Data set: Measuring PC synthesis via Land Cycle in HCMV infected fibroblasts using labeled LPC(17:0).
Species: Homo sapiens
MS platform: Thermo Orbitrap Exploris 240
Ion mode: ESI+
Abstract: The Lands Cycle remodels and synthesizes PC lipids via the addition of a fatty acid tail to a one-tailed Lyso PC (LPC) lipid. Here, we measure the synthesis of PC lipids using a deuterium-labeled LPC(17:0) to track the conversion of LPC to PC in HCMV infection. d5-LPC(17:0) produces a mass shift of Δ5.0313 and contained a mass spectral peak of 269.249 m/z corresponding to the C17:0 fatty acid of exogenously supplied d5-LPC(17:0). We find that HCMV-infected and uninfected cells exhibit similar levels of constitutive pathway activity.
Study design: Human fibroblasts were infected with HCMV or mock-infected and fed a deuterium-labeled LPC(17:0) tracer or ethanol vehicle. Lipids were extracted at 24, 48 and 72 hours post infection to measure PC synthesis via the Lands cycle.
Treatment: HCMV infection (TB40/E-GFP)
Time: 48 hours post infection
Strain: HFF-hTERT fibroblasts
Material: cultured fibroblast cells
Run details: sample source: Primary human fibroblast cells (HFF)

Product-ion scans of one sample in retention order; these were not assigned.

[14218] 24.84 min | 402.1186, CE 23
<x>58.898 63.720 75.448 95.329 105.669 108.651 121.200 143.034 148.653 166.320 236.517 256.554 262.396 356.579</x>
<rel>82 84 85 79 99 90 88 100 78 87 89 86 88 86</rel>

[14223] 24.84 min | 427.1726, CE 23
<x>82.940 143.888 160.073 232.276 252.890 427.172</x>
<rel>27 30 32 27 24 100</rel>

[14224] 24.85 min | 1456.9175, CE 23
<x>183.957 192.879 212.109 285.980 377.953 1212.318</x>
<rel>86 77 100 80 80 98</rel>

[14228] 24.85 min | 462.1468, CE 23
<x>96.884 201.019 204.028 431.848</x>
<rel>100 97 95 100</rel>

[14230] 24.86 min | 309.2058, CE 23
<x>58.598 61.872 69.168 91.076 92.853 150.471 155.595 180.113 181.623 186.382 217.136</x>
<rel>88 89 94 87 90 86 98 85 94 90 100</rel>

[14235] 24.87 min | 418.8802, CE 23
<x>55.356 56.271 67.160 73.767 77.698 81.267 108.737 169.938 188.475 260.490 309.770 390.801</x>
<rel>94 80 87 81 88 83 93 100 97 82 84 88</rel>

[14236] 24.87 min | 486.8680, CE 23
<x>61.943 86.042 235.184 357.655</x>
<rel>100 97 98 91</rel>

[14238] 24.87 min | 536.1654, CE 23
<x>78.948 154.180 158.191 281.051 299.062 415.038 422.323 503.106</x>
<rel>25 24 25 36 100 48 24 53</rel>

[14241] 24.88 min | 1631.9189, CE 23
<x>200.154 214.616 225.631 262.291 333.399 367.525 381.110 470.001 1312.647 1427.609</x>
<rel>96 100 95 79 88 94 83 87 88 99</rel>

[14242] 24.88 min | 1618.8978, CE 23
<x>162.066 163.994 182.279 318.032 452.246 1413.852 1454.470 1463.600 1578.087</x>
<rel>78 71 74 81 83 79 91 100 80</rel>

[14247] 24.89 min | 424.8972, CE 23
<x>50.062 64.051 105.079 142.979 165.063 201.830 220.098</x>
<rel>84 80 79 80 83 100 83</rel>

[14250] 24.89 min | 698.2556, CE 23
<x>103.072 134.867 239.095 350.691 369.121 502.884 627.402</x>
<rel>80 73 79 84 100 79 75</rel>
